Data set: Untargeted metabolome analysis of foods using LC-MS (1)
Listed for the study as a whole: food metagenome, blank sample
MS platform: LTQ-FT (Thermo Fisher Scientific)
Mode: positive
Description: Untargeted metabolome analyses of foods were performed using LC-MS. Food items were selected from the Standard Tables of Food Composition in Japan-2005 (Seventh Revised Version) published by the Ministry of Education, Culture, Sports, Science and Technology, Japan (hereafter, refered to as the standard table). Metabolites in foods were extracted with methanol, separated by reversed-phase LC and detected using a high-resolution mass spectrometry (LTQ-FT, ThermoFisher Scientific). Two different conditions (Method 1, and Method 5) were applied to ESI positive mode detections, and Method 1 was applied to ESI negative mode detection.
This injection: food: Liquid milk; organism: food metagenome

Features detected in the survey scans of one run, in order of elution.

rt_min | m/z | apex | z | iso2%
57.16 | 962.254 | 9.5e3 | - | -
57.16 | 264.232 | 5.6e3 | - | -
57.16 | 369.209 | 4.5e3 | - | -
57.20 | 561.192 | 7.8e3 | - | -
57.27 | 845.675 | 9.4e3 | - | -
57.27 | 224.185 | 3.8e3 | - | -
57.32 | 562.070 | 9.1e3 | - | -
57.32 | 673.215 | 5.1e3 | - | -
57.32 | 279.159 | 4.2e3 | - | -
57.32 | 332.207 | 3.2e3 | - | -
57.35 | 404.247 | 3.8e3 | - | -
57.39 | 318.227 | 3.7e3 | - | -
57.39 | 255.159 | 3.0e3 | - | -
57.43 | 1124.115 | 6.4e3 | - | -
57.43 | 396.260 | 3.5e3 | - | -
57.43 | 304.212 | 3.4e3 | - | -
57.46 | 408.282 | 3.0e3 | - | -
57.50 | 562.950 | 9.1e3 | - | -
57.50 | 614.739 | 8.7e3 | - | -
57.54 | 454.244 | 3.1e3 | - | -
57.57 | 516.299 | 1.7e4 | - | -
57.57 | 613.816 | 1.2e4 | - | -
57.57 | 1122.342 | 7.8e3 | - | -
57.57 | 199.988 | 3.8e3 | - | -
57.57 | 410.240 | 3.0e3 | - | -
57.60 | 371.224 | 4.4e3 | - | -
57.60 | 707.227 | 3.2e3 | - | -
57.64 | 750.201 | 8.5e3 | - | -
57.64 | 747.085 | 8.1e3 | - | -
57.64 | 846.070 | 6.0e3 | - | -
57.71 | 959.677 | 8.3e3 | - | -
57.71 | 615.795 | 3.9e3 | - | -
57.74 | 952.632 | 7.2e3 | - | -
57.86 | 516.970 | 7.2e3 | - | -
57.86 | 563.831 | 6.8e3 | - | -
58.01 | 274.166 | 3.6e3 | - | -
58.01 | 364.233 | 2.8e3 | - | -
58.04 | 560.316 | 6.3e3 | - | -
58.04 | 1127.647 | 5.4e3 | - | -
58.04 | 404.245 | 4.2e3 | - | -
58.08 | 1124.109 | 7.5e3 | - | -
58.08 | 436.275 | 3.2e3 | - | -
58.08 | 357.189 | 3.1e3 | - | -
58.08 | 327.271 | 3.1e3 | - | -
58.12 | 966.103 | 4.6e3 | - | -
58.15 | 360.151 | 2.7e3 | - | -
58.19 | 959.672 | 6.1e3 | - | -
58.19 | 332.206 | 3.9e3 | - | -
58.19 | 327.217 | 3.2e3 | - | -
58.19 | 343.124 | 2.9e3 | - | -
58.22 | 910.795 | 5.1e3 | - | -
58.22 | 376.235 | 3.4e3 | - | -
58.26 | 962.240 | 9.7e3 | - | -
58.26 | 408.222 | 3.5e3 | - | -
58.26 | 297.242 | 3.4e3 | - | -
58.26 | 229.144 | 3.0e3 | - | -
58.30 | 518.084 | 3.8e3 | - | -
58.35 | 412.246 | 1.0e4 | - | -
58.35 | 418.261 | 4.9e3 | - | -
58.35 | 325.194 | 2.9e3 | - | -
58.35 | 343.209 | 2.6e3 | - | -
58.39 | 986.306 | 9.3e3 | - | -
58.39 | 318.191 | 4.9e3 | - | -
58.42 | 959.665 | 6.5e3 | - | -
58.42 | 1087.015 | 4.6e3 | - | -
58.46 | 489.207 | 4.8e3 | - | -
58.50 | 613.689 | 4.4e3 | - | -
58.50 | 458.278 | 3.2e3 | - | -
58.54 | 364.234 | 2.9e3 | - | -
58.59 | 562.069 | 8.6e3 | - | -
58.59 | 962.231 | 7.7e3 | - | -
58.59 | 1124.106 | 6.0e3 | - | -
58.66 | 360.150 | 3.3e3 | - | -
58.66 | 204.086 | 2.8e3 | - | -
58.71 | 563.831 | 6.3e3 | - | -
58.79 | 612.643 | 7.7e3 | - | -
58.79 | 199.988 | 3.5e3 | - | -
58.79 | 362.252 | 3.0e3 | - | -
58.83 | 224.011 | 3.1e3 | - | -
58.83 | 391.249 | 2.8e3 | - | -
58.86 | 222.112 | 8.8e3 | - | -
58.86 | 673.224 | 5.2e3 | - | -
58.86 | 371.226 | 4.4e3 | - | -
58.91 | 685.236 | 3.2e3 | - | -
58.91 | 290.194 | 2.6e3 | - | -
58.96 | 1179.290 | 1.1e4 | 3 | -
58.96 | 1122.351 | 5.5e3 | - | -
58.96 | 707.225 | 4.3e3 | - | -
59.00 | 750.202 | 8.6e3 | - | -
59.00 | 561.194 | 6.4e3 | - | -
59.00 | 723.193 | 5.5e3 | - | -
59.07 | 517.716 | 7.9e3 | - | -
59.07 | 387.218 | 4.2e3 | - | -
59.07 | 334.221 | 2.8e3 | - | -
59.11 | 390.265 | 3.8e3 | - | -
59.11 | 224.185 | 2.6e3 | - | -
59.16 | 422.256 | 7.4e3 | - | -
59.16 | 1120.596 | 6.8e3 | - | -
59.20 | 613.813 | 1.1e4 | - | -
59.20 | 458.281 | 3.9e3 | - | -
